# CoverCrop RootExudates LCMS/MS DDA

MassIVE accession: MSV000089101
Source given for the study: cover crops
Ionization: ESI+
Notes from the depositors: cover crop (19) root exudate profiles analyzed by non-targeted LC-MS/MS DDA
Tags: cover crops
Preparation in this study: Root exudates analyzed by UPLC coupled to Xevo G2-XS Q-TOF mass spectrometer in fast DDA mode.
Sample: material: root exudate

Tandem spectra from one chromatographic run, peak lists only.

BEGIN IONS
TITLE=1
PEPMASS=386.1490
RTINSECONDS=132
76.0542 9
87.0483 13
100.0445 6
104.1089 6
104.1141 6
148.9825 6
149.0818 7
156.0622 8
160.0703 8
162.0927 9
164.0647 6
170.0809 7
173.0413 7
175.1221 11
177.0922 11
177.0991 8
184.0701 6
210.0735 8
212.1315 14
231.1090 6
245.0630 100
245.0809 14
246.0708 9
257.1682 22
258.1331 6
260.1310 8
300.1458 7
386.1479 12
END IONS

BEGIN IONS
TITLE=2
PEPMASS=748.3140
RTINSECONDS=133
226.1449 4
244.1540 44
245.1445 3
245.1624 6
262.1605 6
262.1778 7
346.1918 3
364.1822 3
364.2021 6
373.1562 3
386.0551 3
388.1797 3
406.1927 3
406.2141 10
468.0995 2
483.1654 2
506.2136 2
568.2608 4
668.3257 4
712.2523 4
730.3087 100
730.3887 4
731.3188 28
732.3112 2
736.4758 4
741.2238 2
742.9082 3
743.2336 3
END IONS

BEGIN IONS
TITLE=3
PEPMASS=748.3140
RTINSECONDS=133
112.1153 2
145.0475 4
178.1248 2
226.1382 2
226.1498 4
244.1548 27
245.0671 2
245.1555 3
262.1538 2
262.1637 6
346.2069 2
357.2651 2
364.1919 3
365.1989 2
406.2066 12
459.0835 2
548.2347 2
560.1743 2
568.2653 2
581.1677 2
585.2167 3
602.0814 3
712.3005 8
730.3151 82
731.2579 2
731.2997 9
731.3303 22
748.3240 100
END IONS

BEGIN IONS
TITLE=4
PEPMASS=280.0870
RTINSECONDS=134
72.0428 17
87.0333 20
91.0539 23
103.0539 23
105.0691 28
107.0542 22
118.0521 36
120.0810 73
120.0895 15
121.0885 59
121.0949 17
122.0967 98
130.0650 35
131.0558 16
131.0634 16
132.0816 83
134.0601 70
134.0682 17
144.0811 41
156.0792 22
162.0949 16
192.1013 54
201.0463 25
202.0495 40
224.1275 100
224.1418 19
234.1128 67
235.1434 65
END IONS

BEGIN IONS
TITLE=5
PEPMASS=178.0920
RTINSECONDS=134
55.9361 5
77.0406 10
91.0195 6
91.0612 8
94.0681 7
103.0581 6
105.0694 6
107.0726 13
108.0821 10
117.0551 6
118.0622 4
118.0678 10
120.0823 42
121.0888 100
122.0957 11
131.0719 4
134.0632 5
134.0959 34
135.1034 46
136.0915 5
136.1067 20
144.0831 9
145.0905 24
146.0956 12
148.1077 15
148.1172 17
160.1124 21
160.1255 6
END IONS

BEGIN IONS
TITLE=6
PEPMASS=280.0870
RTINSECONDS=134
72.0431 18
79.0571 10
87.0307 14
91.0567 20
103.0533 16
103.0612 10
105.0701 16
118.0504 26
120.0809 77
121.0886 55
122.0965 92
130.0658 39
131.0617 31
132.0808 58
134.0611 41
135.0440 11
144.0812 41
156.0791 10
162.0983 16
192.1035 40
201.0491 13
202.0506 25
206.1237 10
222.1103 11
224.1291 100
234.1145 47
235.1386 16
235.1499 25
END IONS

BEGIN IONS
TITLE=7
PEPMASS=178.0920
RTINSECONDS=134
77.0416 4
80.0547 3
91.0521 5
91.0612 4
92.0478 7
96.9587 3
103.0587 7
107.0739 10
117.0652 5
118.0474 4
118.0731 6
120.0744 10
120.0826 40
121.0899 100
122.0778 4
132.0782 6
133.0451 3
134.0992 67
135.1052 32
136.0759 3
136.1095 6
145.0855 28
145.0930 9
148.1109 6
150.0910 4
158.0941 4
160.1165 18
164.0833 4
END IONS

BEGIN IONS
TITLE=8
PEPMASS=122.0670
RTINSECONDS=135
66.0475 9
77.0365 28
77.0434 16
78.0334 5
78.0388 4
79.0540 50
80.0490 14
80.0565 29
81.0431 7
81.0584 5
81.0737 14
82.0666 5
82.0722 6
90.9779 5
92.0481 5
93.0544 5
93.0600 9
104.0493 6
105.0703 6
106.0637 72
106.0722 18
107.0492 10
107.0732 100
108.0698 5
108.0798 10
108.0849 6
120.0839 26
122.0636 8
END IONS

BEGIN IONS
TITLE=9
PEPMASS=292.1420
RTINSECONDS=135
96.0876 22
97.0285 17
97.0361 13
108.0813 16
109.0687 19
111.0438 16
112.1129 100
134.1007 17
137.1182 15
144.0774 16
145.0784 14
146.0637 17
150.0549 24
154.1291 17
156.0620 13
160.0680 19
160.1146 28
162.0751 22
167.0400 12
175.1232 14
201.0503 13
203.1188 14
231.1458 15
244.1561 20
246.1237 14
257.1313 18
271.1547 20
273.8121 17
END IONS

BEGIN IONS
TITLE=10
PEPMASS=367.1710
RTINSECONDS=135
110.0974 13
120.0788 18
132.0654 15
132.0699 27
133.0665 19
134.0992 15
179.1177 16
182.1290 22
197.1241 15
207.1148 13
214.1374 21
215.1468 73
215.1576 21
216.1478 25
217.1523 100
220.1366 15
222.1174 16
233.1674 15
236.1193 17
241.1339 34
255.1911 21
267.1251 14
280.1649 21
300.1720 15
349.1726 16
349.1857 15
349.2052 20
350.1695 14
END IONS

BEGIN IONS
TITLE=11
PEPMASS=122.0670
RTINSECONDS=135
53.0337 4
62.9854 19
67.0440 4
76.0198 5
77.0381 50
78.0285 4
78.0356 21
78.0412 4
78.0484 5
79.0539 46
79.0607 8
80.0631 12
81.0679 4
81.0752 8
82.0620 4
90.9729 9
92.0452 5
92.0565 14
93.0535 6
93.0609 6
94.0271 4
96.0812 6
106.0663 100
107.0648 15
107.0737 37
107.0828 11
108.0575 4
120.0793 17
END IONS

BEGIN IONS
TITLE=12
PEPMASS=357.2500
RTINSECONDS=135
84.0456 16
100.1109 47
100.1175 33
112.1214 20
114.0919 66
128.0715 33
129.1020 25
131.1200 32
134.0693 16
144.0633 14
155.1218 16
161.0785 22
193.1189 16
196.1066 33
209.1593 37
209.1713 35
213.1956 100
224.1317 24
226.1451 66
226.1906 15
227.1802 18
244.2030 48
272.1996 18
299.1714 17
307.6880 18
323.2499 16
339.2870 16
340.1807 20
END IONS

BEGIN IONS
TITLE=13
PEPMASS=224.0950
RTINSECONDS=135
77.0401 5
91.0510 7
91.0565 8
93.0660 5
96.0888 5
108.0533 5
121.0898 11
122.0972 27
136.9918 6
137.0550 5
138.1005 5
145.0877 59
146.0906 5
148.0765 4
148.1183 6
150.0930 9
158.0981 9
160.1129 100
161.1173 10
162.1275 4
162.1350 5
164.1102 5
180.1012 5
188.1066 12
188.1178 10
189.1119 6
190.0274 5
206.0818 9
END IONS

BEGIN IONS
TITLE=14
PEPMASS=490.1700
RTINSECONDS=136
120.0786 9
129.1070 10
132.0844 10
166.0933 10
174.0756 8
200.1167 9
231.0956 10
240.0892 13
241.0878 12
241.1472 7
244.0999 25
246.0694 14
246.1492 7
264.1229 54
265.1268 9
292.1202 50
310.1243 100
310.1426 23
311.1274 10
312.1623 8
328.1112 9
334.1411 14
345.0714 11
351.0822 12
390.1332 8
427.1797 9
473.1839 8
490.1641 10
END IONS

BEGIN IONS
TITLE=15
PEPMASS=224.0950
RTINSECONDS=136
84.0552 6
91.0563 38
106.0613 5
108.0834 5
117.0568 4
121.0763 6
121.0853 4
121.0901 5
122.0926 11
122.1003 31
123.0853 10
130.0670 9
132.0491 5
135.0934 8
142.9124 9
144.0852 8
145.0896 74
146.0972 19
146.1073 7
159.1060 7
160.1109 100
161.1089 6
164.0694 5
166.1274 7
180.1093 12
188.1085 27
206.0829 12
206.1559 5
END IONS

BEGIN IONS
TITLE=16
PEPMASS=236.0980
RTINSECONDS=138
91.0535 17
108.0834 11
117.0536 7
118.0712 12
120.0781 10
121.0511 7
122.0950 14
134.0952 16
135.1003 14
135.1117 8
136.0776 11
138.0536 25
145.0274 8
148.1103 22
148.1199 8
162.0924 10
172.0852 13
177.0260 15
178.0870 100
178.0969 25
179.0854 8
180.1074 20
190.0760 8
190.1207 15
192.1455 9
206.1200 16
207.1237 9
218.1210 11
END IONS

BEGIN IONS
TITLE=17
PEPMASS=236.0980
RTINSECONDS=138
91.0531 7
93.0426 5
97.0681 6
105.0573 6
107.0729 10
108.0822 25
116.0535 8
118.0745 5
120.0811 27
121.0935 10
122.1012 6
132.0794 8
134.0961 10
136.0482 12
137.0485 7
138.0567 10
148.1133 7
151.0637 20
152.0782 6
172.0697 6
172.0885 6
176.0670 5
177.0790 7
177.1088 9
178.0866 100
180.1002 8
190.1237 5
218.1241 5
END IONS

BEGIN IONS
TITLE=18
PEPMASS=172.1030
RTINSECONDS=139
55.0554 100
56.0561 12
56.0636 8
72.0435 22
72.9378 11
77.0409 17
83.0865 98
86.0976 12
89.9444 10
91.0535 34
91.0589 11
94.0317 10
96.0488 13
104.0499 9
109.0654 14
112.1082 10
115.0540 18
116.0577 12
117.0574 13
117.0691 21
118.0681 14
118.0746 11
127.0523 47
127.0583 31
143.0728 22
143.0810 11
144.0774 23
157.0880 12
END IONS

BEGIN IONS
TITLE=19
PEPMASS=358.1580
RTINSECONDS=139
73.0271 6
89.0770 9
96.0419 5
97.0245 4
97.0329 12
112.0748 8
112.1100 8
112.1172 9
115.0895 5
124.0849 9
160.0728 4
178.1217 6
179.1096 5
185.0090 4
186.0870 8
187.1073 5
197.0872 4
226.0766 5
226.1228 5
226.1453 100
227.1399 7
227.1539 15
258.0988 5
284.1269 4
341.0822 6
341.1446 5
341.1757 5
342.1957 5
END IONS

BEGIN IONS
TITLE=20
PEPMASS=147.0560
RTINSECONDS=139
51.0259 11
67.0291 9
74.9853 14
77.0356 9
77.0414 22
79.0565 20
91.0507 37
91.0585 59
92.0521 11
103.0571 9
106.0661 100
107.0409 10
107.0496 45
107.0596 11
107.0718 8
117.0528 12
118.0672 50
119.0519 9
119.0699 10
120.0832 25
131.0514 13
131.0602 17
131.0690 30
131.0791 9
132.0468 8
132.0737 85
133.0860 18
147.0547 8
END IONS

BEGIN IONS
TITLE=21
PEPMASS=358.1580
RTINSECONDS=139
83.9830 4
97.0315 4
112.0788 4
112.1154 4
114.0949 15
119.0954 10
123.0422 3
128.0380 4
130.0480 8
130.0576 5
131.1257 7
135.0925 6
139.0527 4
144.0650 4
147.0785 12
148.0765 4
152.0847 3
154.1248 4
172.0789 4
177.0891 5
178.1349 4
182.0881 4
196.1039 4
197.1177 4
226.1450 100
258.1419 5
298.0793 4
341.1842 5
END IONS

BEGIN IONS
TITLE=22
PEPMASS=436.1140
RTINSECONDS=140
111.0425 24
111.0486 31
116.0159 14
119.0842 13
125.0421 14
129.0542 16
130.0480 14
162.0223 80
162.0313 38
168.0527 13
174.0730 12
178.0760 13
179.0480 100
186.0589 61
187.0562 16
196.0456 15
232.0807 14
233.0634 21
234.0887 14
265.0549 13
271.0757 59
289.0861 59
292.1606 21
299.0524 14
303.1024 14
318.1201 24
321.1894 15
420.1732 14
END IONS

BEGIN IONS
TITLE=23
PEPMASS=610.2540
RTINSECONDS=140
73.0360 5
115.0421 7
132.0682 2
177.0990 4
196.1393 2
214.1451 100
215.1458 4
215.1532 7
278.1041 3
293.1608 2
329.1929 3
335.1266 3
346.1840 10
346.1979 2
365.1632 2
383.2220 2
388.2265 2
392.1130 2
400.1418 2
406.2167 2
407.1416 2
434.6629 2
478.2161 2
499.1448 2
523.8464 2
527.2469 2
551.2527 4
569.2846 2
END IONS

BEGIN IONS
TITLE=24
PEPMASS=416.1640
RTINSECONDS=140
85.0678 11
98.0672 12
114.0900 9
145.0707 11
149.0765 9
157.0216 11
158.0561 10
158.0636 9
160.0778 11
210.0502 9
215.0564 19
215.1115 10
215.1186 11
217.0823 10
218.1118 12
224.1225 10
233.1105 17
236.1476 10
245.0666 37
255.0977 24
255.1351 10
257.1441 9
259.0997 29
275.0733 100
282.1907 19
372.1148 14
396.2485 9
398.1823 10
END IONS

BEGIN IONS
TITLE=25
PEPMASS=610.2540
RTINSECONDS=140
73.0283 2
97.0279 5
97.0355 1
115.0418 4
133.0510 4
133.0583 3
143.0673 2
157.0516 2
179.0873 1
196.1371 2
214.1191 2
214.1445 100
215.1462 7
215.1534 3
256.1220 1
291.1678 2
329.1750 2
346.1804 6
346.1948 9
349.1025 2
391.1229 1
402.1306 1
418.1147 2
432.2780 2
467.0482 2
478.2191 2
493.7311 1
557.2222 1
END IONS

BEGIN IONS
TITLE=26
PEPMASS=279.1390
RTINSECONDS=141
70.0618 3
70.0667 4
72.0810 5
91.0536 2
98.0604 43
105.0706 2
106.0641 2
114.0917 7
116.0714 4
120.0804 4
122.0971 63
123.1017 4
130.0828 3
130.0918 3
131.0557 2
136.0800 2
144.0794 2
145.0177 6
148.1125 2
158.0839 3
173.0573 6
173.1092 2
176.1037 2
201.0472 100
202.0509 8
219.1482 5
234.1119 5
261.1555 2
END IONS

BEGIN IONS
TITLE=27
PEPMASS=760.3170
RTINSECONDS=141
115.0431 2
125.0495 1
133.0465 1
211.0686 2
214.1392 6
214.1485 6
215.1047 1
215.1501 1
229.0756 1
232.1447 3
232.1558 10
232.1674 2
265.0898 1
346.1883 1
364.2100 1
467.2408 1
520.4979 1
547.0563 1
552.2422 1
575.0752 2
610.1832 1
628.2798 1
742.2534 1
742.3133 49
743.2639 1
743.2976 2
743.3217 12
760.3232 100
END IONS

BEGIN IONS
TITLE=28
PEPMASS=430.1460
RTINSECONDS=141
113.0449 3
114.0598 3
116.0824 6
120.0846 11
132.0805 6
144.0800 3
149.0644 2
158.0556 2
166.0837 6
198.0793 2
198.0892 3
208.0977 2
216.1015 2
216.1075 3
221.1182 2
227.1061 3
231.0838 3
234.1082 16
234.1168 20
235.1184 5
239.0845 2
253.1229 3
262.1107 38
280.1178 100
281.1213 6
281.1329 7
383.1566 2
412.1508 4
END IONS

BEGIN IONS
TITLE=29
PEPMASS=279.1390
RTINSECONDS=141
70.0640 7
70.0689 4
72.0823 3
98.0603 68
112.0751 2
114.0856 2
114.0936 6
116.0701 2
122.0955 64
122.1017 26
123.0988 5
130.0857 6
132.0797 3
136.0761 5
145.0171 3
145.0250 3
150.0869 2
158.0835 5
174.0982 4
176.1084 3
189.0481 3
201.0470 100
202.0524 10
219.1458 5
219.1582 6
234.1141 2
261.0904 2
261.1589 2
END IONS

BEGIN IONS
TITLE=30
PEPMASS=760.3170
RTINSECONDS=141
87.0618 1
97.0289 1
115.0451 1
211.0582 1
212.0833 1
214.1428 7
215.1549 2
230.0803 1
232.1471 2
232.1582 10
233.1644 1
346.1880 1
364.1992 1
364.2220 1
365.2195 1
478.2304 1
496.2598 1
610.2709 1
628.2844 1
742.3137 47
743.3173 11
760.3241 100
END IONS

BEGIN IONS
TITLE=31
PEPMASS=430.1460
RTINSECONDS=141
73.0311 3
120.0825 6
131.0576 2
131.0685 2
132.0824 4
156.0822 6
166.0752 2
166.0857 4
178.0830 2
200.9954 3
201.0966 2
209.0928 3
216.0972 2
232.1078 4
234.1120 35
235.1110 5
244.0968 5
252.1182 2
252.1283 3
262.1079 23
262.1190 6
263.1197 5
280.1191 100
281.1238 14
285.2038 3
294.1440 3
309.1372 3
412.1660 3
END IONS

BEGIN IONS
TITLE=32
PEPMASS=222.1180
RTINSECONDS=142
84.0862 9
91.0549 100
92.0616 10
94.0648 5
96.0841 6
107.0835 5
119.0716 6
120.0811 16
121.0880 23
122.0962 11
123.0824 6
134.0947 21
136.0753 6
139.0846 6
147.1072 7
148.1133 8
150.0995 7
151.1233 5
160.1123 21
162.0934 7
162.1287 75
162.1355 31
163.1305 5
164.1072 23
176.1118 13
204.1389 9
204.1472 7
222.1198 6
END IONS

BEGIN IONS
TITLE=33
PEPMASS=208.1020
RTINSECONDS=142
79.0523 1
81.0751 1
84.9543 3
84.9616 11
87.0437 10
91.0533 2
106.0631 2
107.0744 4
112.0820 1
120.0796 2
121.0865 3
121.0933 3
122.0973 100
123.0870 2
123.0993 5
134.1117 1
135.1015 2
148.0763 2
148.1107 8
148.1189 4
149.0789 2
149.1071 2
150.0923 1
162.0988 2
162.1274 3
172.1113 1
190.1245 4
208.0998 4
END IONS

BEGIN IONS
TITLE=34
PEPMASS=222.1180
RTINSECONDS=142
91.0512 46
91.0569 72
96.0836 7
115.0592 7
120.0811 23
121.0867 38
122.0934 11
131.0633 7
132.0879 12
133.0902 6
134.0957 13
146.0952 24
147.1122 10
148.1119 18
158.0981 8
160.0784 6
160.1138 22
161.1195 7
162.1281 100
163.1347 7
163.1418 7
164.1056 12
165.1201 6
176.1096 12
186.1250 8
204.1426 13
205.1389 6
205.1466 7
END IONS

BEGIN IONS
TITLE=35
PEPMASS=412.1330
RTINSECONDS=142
100.0435 10
104.1180 9
112.1156 16
120.0791 10
121.0182 14
131.0611 10
132.0668 10
132.0803 9
136.0613 29
166.0533 9
166.0842 12
180.0810 8
185.0080 15
193.0888 19
198.0965 13
218.1314 11
234.1136 100
235.1113 12
252.1396 13
262.0993 17
262.1103 33
262.1187 11
263.1116 9
280.1152 75
280.1307 33
281.1267 12
297.1528 10
335.0782 9
END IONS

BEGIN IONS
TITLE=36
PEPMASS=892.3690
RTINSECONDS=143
232.1506 1
232.1602 1
232.1711 1
440.0496 1
662.1059 1
874.3572 14
875.3580 4
892.3665 100
END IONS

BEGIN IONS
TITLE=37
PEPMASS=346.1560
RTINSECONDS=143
84.0443 3
96.0475 4
108.0807 5
111.0552 4
112.1113 5
115.0368 4
126.0683 4
132.0649 8
141.0468 7
155.9907 18
160.0744 6
167.0719 5
171.0799 4
171.1484 4
174.0007 4
174.0257 6
177.1066 4
182.0018 6
200.9915 3
202.1694 4
214.1454 100
215.1507 16
226.0327 8
228.1349 6
231.1579 5
238.0315 5
266.1301 5
288.0266 4
END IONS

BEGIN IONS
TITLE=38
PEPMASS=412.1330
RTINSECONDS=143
95.0586 9
110.0609 10
132.0788 13
143.0167 11
144.9771 12
156.0819 10
177.1033 12
181.0532 12
197.1652 11
211.0730 12
216.0981 15
234.1127 56
235.1124 16
237.1109 10
240.0941 10
240.1075 18
241.1346 10
244.0965 10
253.0579 12
262.1003 27
262.1105 55
280.1184 100
281.1208 19
295.1052 10
312.1185 10
352.1960 10
354.1751 10
395.1995 10
END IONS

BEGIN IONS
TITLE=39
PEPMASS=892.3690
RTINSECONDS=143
214.1442 2
232.1524 1
232.1620 1
478.2244 1
874.2792 1
874.3567 13
875.3509 4
875.3914 1
892.3676 100
END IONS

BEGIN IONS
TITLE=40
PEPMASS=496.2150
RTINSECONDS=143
97.0280 1
115.0382 4
132.0668 2
196.1379 2
214.1438 100
215.1480 8
232.1550 27
233.1562 2
346.1889 7
347.1913 1
364.1949 3
478.2269 83
479.2310 14
END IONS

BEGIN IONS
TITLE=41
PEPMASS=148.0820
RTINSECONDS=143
77.0388 35
77.0427 19
79.0531 34
91.0556 51
92.0472 14
93.0633 30
93.0722 16
94.0652 18
103.0449 13
103.0597 24
104.0532 18
105.0728 17
106.0646 42
107.0515 11
107.0667 22
108.0887 17
117.0580 13
118.0647 43
118.0713 18
120.0779 24
120.0827 58
121.0846 12
121.1000 19
131.0706 17
132.0802 100
133.0550 13
133.0870 60
146.0946 59
END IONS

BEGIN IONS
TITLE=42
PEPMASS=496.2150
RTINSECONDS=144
97.0321 1
115.0394 5
132.0660 1
133.0505 2
196.1313 1
214.1442 100
215.1461 7
232.1547 27
233.1574 3
346.1875 8
364.1947 2
478.2281 87
479.2310 15
END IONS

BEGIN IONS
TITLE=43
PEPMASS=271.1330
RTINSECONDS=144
81.0499 12
91.0565 10
95.0583 11
107.0639 13
111.0553 100
114.0914 10
120.0822 13
123.0564 17
123.0759 9
123.0869 9
124.0130 15
125.0725 13
126.0578 15
135.1058 9
141.0668 60
142.0814 8
147.0661 12
153.0657 87
154.0470 8
154.0875 10
164.1109 9
176.1053 8
193.1355 35
223.1440 18
235.1415 8
235.1544 21
253.1544 16
260.0901 8
END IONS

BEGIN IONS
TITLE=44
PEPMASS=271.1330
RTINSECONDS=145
81.0432 12
82.0601 8
83.0653 7
84.0528 6
95.0603 11
110.0994 9
111.0556 75
112.1139 8
112.1218 10
125.0713 17
133.0777 8
135.0601 10
136.0760 10
141.0644 18
141.0724 14
143.0805 7
149.0753 11
153.0658 100
153.0760 23
156.0783 6
193.1372 42
196.0978 11
207.1556 7
235.1437 10
253.1537 13
253.1677 10
254.1594 7
254.1769 15
END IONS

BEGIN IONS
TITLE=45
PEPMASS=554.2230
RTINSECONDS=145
85.0252 1
97.0282 2
132.0671 2
157.0504 1
157.0639 2
196.1368 2
214.1439 74
215.1492 5
231.0902 1
232.1553 40
233.0662 1
233.1584 4
255.0524 3
255.0606 1
346.1874 7
347.1948 1
364.1911 2
364.2032 2
536.2330 100
537.2375 21
END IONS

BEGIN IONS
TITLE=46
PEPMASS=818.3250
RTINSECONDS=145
97.0321 1
178.1246 1
205.0661 1
214.1435 4
215.1587 1
232.1465 2
232.1593 8
233.1593 2
244.0794 1
325.1323 1
392.1696 1
410.1959 1
428.2329 1
438.9857 1
536.2481 1
558.1866 1
576.1967 1
628.2804 1
668.2828 1
674.2814 1
714.1155 1
758.3863 1
782.3210 1
800.3083 18
800.3343 16
801.3267 6
802.3301 1
818.3329 100
END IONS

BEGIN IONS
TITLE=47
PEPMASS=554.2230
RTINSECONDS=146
97.0290 2
115.0404 1
132.0717 2
178.1223 2
178.1305 1
196.1430 1
214.1438 60
215.0638 1
215.1482 4
232.1554 32
233.0675 2
233.1551 2
255.0489 2
346.1854 7
346.2093 1
364.2013 2
536.2333 100
537.2369 19
END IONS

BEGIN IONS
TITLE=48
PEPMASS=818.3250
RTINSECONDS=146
97.0262 1
132.0797 1
156.0715 1
214.1408 4
214.1503 1
232.1511 2
232.1631 2
255.0467 2
323.0998 1
328.1857 1
447.2263 1
496.2388 1
531.0104 1
538.2147 1
543.1429 1
545.3834 1
560.1520 1
591.3541 1
616.8735 1
647.1891 1
663.2943 1
670.1088 1
758.2225 1
800.3146 23
800.3618 3
801.3082 5
801.3345 6
818.3297 100
END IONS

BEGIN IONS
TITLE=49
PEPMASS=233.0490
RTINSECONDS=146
67.0559 16
85.0339 22
93.0715 12
97.0680 11
104.0535 12
121.0720 20
121.0891 18
121.0954 21
121.8761 16
131.0711 13
132.0803 23
134.0670 11
134.0957 12
145.0720 14
146.0988 67
158.0948 13
160.1079 33
160.1154 31
161.0393 30
162.1269 100
171.1113 15
172.1187 12
174.1317 15
178.0529 11
188.1412 21
188.1505 15
216.1392 47
216.1490 14
END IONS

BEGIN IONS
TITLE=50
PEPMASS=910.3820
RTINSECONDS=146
226.1401 1
244.1530 2
244.1609 4
245.1623 1
262.1693 1
406.2070 1
406.2223 1
493.2251 1
569.2722 1
874.3685 1
892.3674 16
893.2939 1
893.3776 6
910.3771 100
END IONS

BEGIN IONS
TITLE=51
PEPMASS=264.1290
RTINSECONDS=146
105.0705 100
107.0817 16
120.0526 17
120.0833 16
122.0979 20
125.0599 10
129.0723 9
129.1135 10
130.0804 10
131.0606 12
133.0665 69
138.0538 15
149.0702 13
158.1016 11
160.1119 32
165.0772 16
167.0813 13
167.0886 18
176.1200 12
177.0996 11
182.0458 39
182.0968 21
183.0809 13
193.1328 11
200.0977 10
204.1453 14
228.1378 11
246.1330 12
END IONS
